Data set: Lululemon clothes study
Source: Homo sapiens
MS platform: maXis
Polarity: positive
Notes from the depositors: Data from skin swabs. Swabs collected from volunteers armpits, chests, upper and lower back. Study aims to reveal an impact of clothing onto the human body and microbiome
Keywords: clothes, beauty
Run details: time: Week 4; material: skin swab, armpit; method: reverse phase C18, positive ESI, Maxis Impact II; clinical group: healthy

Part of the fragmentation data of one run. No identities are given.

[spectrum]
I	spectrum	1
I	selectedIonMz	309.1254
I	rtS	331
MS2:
95.086/74
100.087/76
193.117/63
197.118/61
271.204/100
276.205/63
276.334/50
290.230/71
290.257/61
291.255/42
293.206/74
307.190/47

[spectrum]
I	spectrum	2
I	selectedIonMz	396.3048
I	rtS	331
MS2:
85.027/100
92.060/70
108.090/61
109.126/54
142.943/52
145.044/43
159.092/43
161.133/57
183.124/50
185.080/46
211.936/43
235.218/45
240.133/52
253.133/45
299.893/43
308.189/43
337.233/59
348.749/45
355.347/52
361.156/54
375.108/46
380.118/46

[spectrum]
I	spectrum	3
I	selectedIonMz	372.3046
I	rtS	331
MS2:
85.029/100
97.101/40
127.111/19
168.103/17
189.116/23
190.937/17
211.166/18
227.055/24
227.088/18
228.892/18
235.089/21
240.933/20
241.131/20
245.080/20
247.224/19
255.229/30
268.263/77
269.272/33
277.030/19
301.133/23
313.237/61
314.237/21

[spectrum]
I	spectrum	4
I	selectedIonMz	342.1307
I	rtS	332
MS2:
107.072/13
121.100/11
127.155/9
135.110/12
136.923/16
153.093/11
154.931/14
163.078/15
172.944/27
189.169/12
190.957/30
192.849/12
192.871/12
193.115/15
208.963/10
211.085/11
226.998/11
238.116/16
240.230/100
243.120/10
277.146/17
316.963/15

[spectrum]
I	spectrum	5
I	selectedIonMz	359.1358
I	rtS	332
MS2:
117.091/24
136.920/18
168.142/21
172.945/20
190.953/52
231.103/19
235.059/17
262.886/20
305.120/19
307.099/26
323.121/39
325.306/18
327.191/19
341.098/32
341.131/84
343.074/20
343.130/18
343.181/21
344.252/20
357.223/41
357.261/48
359.136/100

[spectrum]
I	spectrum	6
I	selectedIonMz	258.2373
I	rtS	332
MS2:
76.074/18
121.102/19
136.929/23
212.923/21
240.231/21
241.174/18
242.022/20
258.240/100

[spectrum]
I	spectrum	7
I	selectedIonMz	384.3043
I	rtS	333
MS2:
137.097/10
151.111/9
190.958/13
192.888/11
208.964/9
215.202/9
269.929/8
282.281/18
283.284/25
324.134/8
325.235/26
326.108/10
327.250/9
341.133/21
354.683/10
360.148/16
362.141/9
366.127/9
368.256/15
369.124/9
369.182/9
384.308/100

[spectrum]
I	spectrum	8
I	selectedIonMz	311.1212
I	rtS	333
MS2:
85.098/23
93.066/27
133.972/28
140.081/25
142.937/29
175.115/21
191.135/27
193.087/21
220.871/21
245.077/21
253.101/25
262.963/24
268.260/43
269.063/24
282.235/30
289.155/30
293.213/30
293.254/25
293.277/37
294.213/29
295.225/20
309.132/100

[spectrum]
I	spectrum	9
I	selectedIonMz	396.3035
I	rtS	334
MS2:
85.027/100
111.109/69
113.965/72
121.100/74
135.115/80
144.102/59
169.194/97
170.063/72
175.112/54
189.136/64
205.109/77
207.099/77
211.924/72
212.929/100
217.196/77
218.195/62
235.211/82
236.177/92
298.253/69
351.677/67
380.311/56
388.726/74

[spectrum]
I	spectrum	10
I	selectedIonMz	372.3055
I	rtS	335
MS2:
85.028/8
85.060/4
99.045/4
129.084/4
147.077/4
192.879/5
208.213/4
211.203/5
241.124/5
263.073/5
268.265/25
269.267/17
284.894/4
313.234/10
314.242/6
318.038/5
337.217/5
339.300/5
353.016/4
356.316/4
370.315/4
372.310/100

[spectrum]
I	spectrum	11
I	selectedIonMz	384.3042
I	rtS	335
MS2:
85.026/39
103.043/35
119.998/38
140.076/31
209.050/62
212.923/38
217.225/35
223.202/52
224.208/31
241.215/100
267.093/43
269.216/36
271.210/32
276.072/45
282.281/31
325.238/45
347.118/39
351.166/43
356.196/43
365.182/33
376.167/35
380.874/39

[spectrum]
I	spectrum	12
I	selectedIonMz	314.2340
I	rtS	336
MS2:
91.058/16
105.031/17
109.109/18
149.065/22
183.032/19
197.151/15
223.192/17
228.101/17
232.088/14
245.068/15
249.219/14
267.119/24
268.267/74
269.274/19
278.221/14
279.231/16
285.156/18
286.112/15
292.820/13
294.001/13
299.162/13
314.236/100
